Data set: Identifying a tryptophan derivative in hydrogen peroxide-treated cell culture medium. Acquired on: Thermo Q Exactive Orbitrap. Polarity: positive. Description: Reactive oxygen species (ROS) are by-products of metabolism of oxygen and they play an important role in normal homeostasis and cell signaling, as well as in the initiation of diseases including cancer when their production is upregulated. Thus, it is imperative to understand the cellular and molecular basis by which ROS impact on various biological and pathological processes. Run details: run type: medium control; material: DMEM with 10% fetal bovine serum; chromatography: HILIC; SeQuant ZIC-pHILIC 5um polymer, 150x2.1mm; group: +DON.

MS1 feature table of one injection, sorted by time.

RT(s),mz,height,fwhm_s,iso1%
191,186.148,7.0e4,14,-
191,89.071,6.7e4,11,-
191,169.133,5.8e4,7,-
191,560.326,4.7e4,7,-
191,206.117,4.6e4,17,-
191,516.300,4.5e4,9,-
191,140.107,4.1e4,21,-
192,140.082,2.0e5,5,-
192,122.071,1.7e5,5,-
192,253.164,1.3e5,11,-
192,214.157,1.0e5,11,-
192,144.102,6.7e4,9,-
192,200.085,6.2e4,8,-
192,237.169,5.2e4,11,-
192,562.342,4.8e4,11,-
192,307.180,4.6e4,8,-
192,109.076,4.1e4,37,-
192,279.133,3.8e4,7,-
192,303.173,3.7e4,5,-
192,272.773,3.6e4,5,-
192,151.111,3.1e4,8,-
194,360.060,2.2e5,10,-
194,215.096,2.1e5,10,-
194,476.305,2.1e5,11,21
194,130.032,2.0e5,15,-
194,340.232,1.7e5,9,-
194,213.104,1.6e5,5,-
194,218.138,1.5e5,11,-
194,230.247,1.2e5,12,-
194,224.019,1.2e5,12,-
194,198.185,1.1e5,11,-
194,192.101,1.1e5,11,-
194,204.138,1.1e5,14,-
194,234.148,1.0e5,12,-
194,323.205,1.0e5,11,-
194,257.106,9.5e4,11,-
194,204.122,8.0e4,7,-
194,220.144,7.5e4,11,-
194,227.164,7.1e4,24,-
194,172.146,5.0e4,7,-
194,169.122,5.0e4,20,-
194,158.074,4.9e4,7,-
194,254.159,4.6e4,10,-
194,257.221,3.9e4,12,-
194,272.148,2.9e4,7,-
195,277.127,1.7e5,9,-
195,172.133,1.7e5,20,-
195,266.172,1.1e5,8,-
195,203.084,1.0e5,7,-
195,279.169,8.8e4,12,-
195,253.046,8.1e4,11,-
195,295.056,7.9e4,12,-
195,176.070,7.2e4,9,-
195,289.247,5.2e4,5,-
195,302.304,4.8e4,18,-
195,218.081,4.7e4,9,-
195,90.055,4.1e4,12,-
195,237.123,4.0e4,17,-
195,232.132,3.7e4,12,-
195,227.138,3.4e4,15,-
195,187.132,3.2e4,12,-
196,209.138,1.9e5,10,-
196,171.109,9.4e4,8,-
196,217.118,8.2e4,8,-
196,207.112,7.9e4,10,-
196,115.087,7.3e4,14,-
196,240.231,6.4e4,15,-
196,237.014,5.6e4,8,-
196,182.117,5.2e4,24,-
196,299.109,4.8e4,7,-
196,179.127,4.5e4,7,-
196,371.227,4.2e4,5,-
196,276.180,4.2e4,14,-
196,208.169,3.6e4,7,-
196,225.138,2.9e4,7,-
198,136.087,1.0e5,27,-
198,268.174,6.0e4,13,-
198,307.110,5.8e4,7,-
198,157.097,5.5e4,20,-
198,371.253,5.2e4,8,-
198,348.310,5.1e4,15,-
198,228.105,4.8e4,8,-
198,165.102,4.7e4,7,-
198,243.170,4.1e4,10,-
198,179.118,4.1e4,20,-
198,472.274,3.9e4,5,-
198,240.159,3.9e4,10,-
198,307.095,3.6e4,20,-
198,264.206,2.6e4,5,-
199,211.144,1.0e5,13,-
199,247.153,8.6e4,10,-
199,117.091,8.0e4,10,-
199,194.153,7.4e4,21,-
199,229.118,6.6e4,10,-
199,190.089,5.6e4,6,-
199,303.215,3.3e4,29,-
199,286.143,3.1e4,8,-
200,115.076,6.4e4,26,-
200,131.118,5.9e4,6,-
200,248.148,3.3e4,11,-
